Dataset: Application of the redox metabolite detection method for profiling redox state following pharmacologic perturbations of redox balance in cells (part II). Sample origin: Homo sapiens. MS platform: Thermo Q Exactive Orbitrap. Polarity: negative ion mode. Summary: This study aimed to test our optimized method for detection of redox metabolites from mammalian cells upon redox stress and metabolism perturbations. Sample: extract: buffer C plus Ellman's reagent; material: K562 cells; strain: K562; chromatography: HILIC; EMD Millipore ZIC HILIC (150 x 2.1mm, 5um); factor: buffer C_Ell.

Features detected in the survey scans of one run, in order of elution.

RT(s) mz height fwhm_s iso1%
102 266.119 1.3e5 4 -
102 661.399 1.3e5 4 -
102 295.228 1.1e5 4 -
102 307.265 1.0e5 6 -
102 281.176 1.0e5 6 -
103 688.421 2.2e5 10 -
104 312.172 3.8e5 7 -
104 269.249 3.3e5 11 -
104 764.516 3.1e5 11 -
104 778.565 3.0e5 32 -
104 761.489 2.8e5 8 -
104 807.562 2.6e5 8 -
104 297.244 2.6e5 15 -
104 309.280 2.5e5 11 -
104 644.601 2.3e5 11 -
104 688.495 2.0e5 11 -
104 698.561 2.0e5 12 -
104 327.234 1.8e5 4 -
104 645.453 1.5e5 11 -
104 369.981 1.5e5 6 -
104 261.186 1.3e5 8 -
104 605.369 1.2e5 6 -
106 293.645 2.3e5 8 -
107 205.160 1.0e6 15 -
107 180.013 9.4e5 11 -
107 391.025 7.9e5 9 22
107 275.979 6.5e5 8 -
107 241.217 6.4e5 14 9
107 290.990 5.1e5 8 -
107 224.002 5.0e5 7 -
107 297.153 4.3e5 11 -
107 151.981 4.1e5 8 -
107 761.550 4.0e5 15 -
107 743.546 3.6e5 32 -
107 804.581 3.5e5 36 -
107 322.005 3.5e5 8 -
107 382.998 3.3e5 4 -
107 259.984 2.9e5 8 -
107 407.166 2.8e5 11 -
107 299.259 2.3e5 8 -
107 271.228 2.3e5 14 -
107 435.253 2.2e5 15 -
107 223.028 2.1e5 13 -
107 221.155 2.1e5 11 -
107 426.987 2.0e5 7 -
107 422.230 1.9e5 8 -
107 485.992 1.7e5 8 -
107 225.186 1.4e5 11 -
108 349.009 1.0e6 8 31
108 276.988 5.9e5 7 -
108 253.217 4.3e5 17 -
108 289.024 5.9e4 13 -
109 317.990 1.0e6 10 -
109 260.992 7.8e5 9 21
109 806.559 5.0e5 30 -
109 379.027 4.4e5 5 -
109 251.013 4.0e5 5 -
109 795.562 3.6e5 23 -
109 845.581 3.3e5 17 -
109 322.998 3.2e5 6 -
109 167.005 3.0e5 11 -
109 481.038 3.0e5 6 -
109 305.019 3.0e5 11 -
109 377.009 2.7e5 4 -
109 244.997 2.2e5 6 -
109 265.029 2.0e5 8 -
109 227.017 2.0e5 6 -
109 616.474 2.0e5 16 -
109 416.948 1.9e5 7 -
109 420.034 1.9e5 7 -
109 506.979 1.7e5 6 -
109 688.497 1.7e5 15 -
109 229.987 1.1e5 6 -
110 440.953 1.0e6 8 17
110 274.000 8.5e5 8 -
110 334.994 7.2e5 10 13
110 393.023 6.2e5 9 -
111 91.022 9.8e5 62 -
111 818.974 8.3e5 8 -
111 767.532 6.6e5 25 -
111 722.516 3.7e5 9 -
111 522.921 3.6e5 11 -
111 508.906 3.4e5 7 -
111 408.959 2.5e5 6 -
111 480.310 2.3e5 16 -
111 522.283 2.2e5 15 -
111 353.974 2.0e5 11 -
111 294.180 1.8e5 8 -
111 238.128 1.7e5 6 -
111 492.963 1.6e5 6 -
111 412.972 1.5e5 7 -
111 223.134 1.5e5 4 -
111 597.305 1.4e5 6 -
111 334.981 1.3e5 10 -
111 457.236 1.3e5 11 -
111 257.990 1.1e5 8 -
111 363.978 8.2e4 11 -
112 464.314 1.0e5 9 -
113 584.358 6.6e5 15 32
113 849.611 4.2e5 11 -
113 354.102 3.3e5 6 -
113 458.969 3.2e5 11 -
113 251.483 3.0e5 9 -
113 367.065 2.5e5 8 34
113 604.328 1.9e5 6 -
113 343.261 1.7e5 4 -
113 273.478 1.6e5 4 -
113 503.974 1.6e5 5 -
113 335.223 1.6e5 6 -
113 672.499 1.0e5 4 -
113 340.204 1.0e5 6 -
113 275.965 9.6e4 6 -
113 313.239 9.5e4 4 -
113 628.328 8.4e4 6 -
113 236.125 8.0e4 4 -
113 292.192 7.0e4 4 -
113 570.343 7.0e4 6 -
113 241.181 6.9e4 6 -
114 582.343 7.0e5 12 -
114 639.901 2.9e5 9 -
114 236.484 1.5e5 6 -
115 349.977 6.9e5 9 -
115 258.008 4.6e5 7 -
115 185.155 3.8e5 11 -
115 436.283 3.0e5 15 -
115 320.102 3.0e5 6 -
115 332.975 2.3e5 11 -
115 409.236 2.2e5 18 -
115 281.060 2.1e5 10 -
115 365.118 1.7e5 6 -
115 551.957 1.7e5 9 -
115 272.124 1.6e5 6 -
115 459.328 1.3e5 6 -
115 437.268 1.3e5 6 -
115 264.161 1.2e5 4 -
115 483.170 1.2e5 9 -
115 250.145 1.0e5 6 -
117 498.290 7.7e5 11 31
117 350.985 3.5e5 12 -
117 457.976 2.6e5 9 -
117 356.960 2.5e5 8 -
117 583.346 2.4e5 15 -
117 874.623 2.3e5 9 -
117 478.294 2.2e5 15 -
117 542.347 1.9e5 4 -
117 332.984 1.5e5 14 -
117 272.039 9.7e4 4 -
118 289.085 2.8e5 11 -
118 554.312 1.7e5 12 -
118 376.973 1.5e5 6 -
118 528.294 6.2e4 13 -
119 229.959 1.0e6 9 -
119 192.060 9.3e5 11 -
119 354.962 6.4e5 8 -
119 333.593 6.1e5 12 -
119 690.179 5.4e5 7 -
119 329.234 3.9e5 12 -
119 389.028 2.7e5 9 -
119 530.070 2.4e5 7 -
119 544.180 2.0e5 9 -
119 99.986 2.0e5 9 -
119 407.222 1.6e5 11 -
120 355.074 9.6e5 9 20
120 689.176 6.7e5 8 -
121 396.088 5.7e5 8 -
121 74.135 5.3e5 9 -
121 83.274 5.2e5 9 -
121 74.006 5.1e5 11 -
121 230.997 4.4e5 8 -
121 174.038 3.0e5 9 -
121 243.992 3.0e5 5 -
121 233.155 2.6e5 15 -
121 431.023 2.2e5 6 -
121 220.147 2.1e5 9 -
121 426.969 2.0e5 9 -
121 273.132 1.5e5 9 -
121 474.134 1.3e5 11 -
121 264.161 1.3e5 88 -
123 344.027 2.9e5 6 -
123 431.068 8.3e4 9 -
124 641.214 6.4e5 6 43
124 341.282 1.8e5 11 -
124 289.088 1.7e5 11 -
124 259.145 1.5e5 7 -
124 228.205 1.3e5 3 -
124 233.093 1.2e5 5 -
124 321.192 1.0e5 5 -
124 381.204 9.2e4 4 -
124 239.129 9.2e4 4 -
124 542.347 9.1e4 4 -
125 242.176 6.1e5 8 -
125 315.081 1.3e5 10 -
126 229.135 2.7e5 15 -
126 134.895 2.7e5 24 -
126 347.244 2.5e5 7 30
126 351.034 1.9e5 7 -
126 430.145 1.8e5 10 -
126 773.525 1.6e5 11 -
126 868.575 1.5e5 17 -
126 780.581 1.3e5 22 -
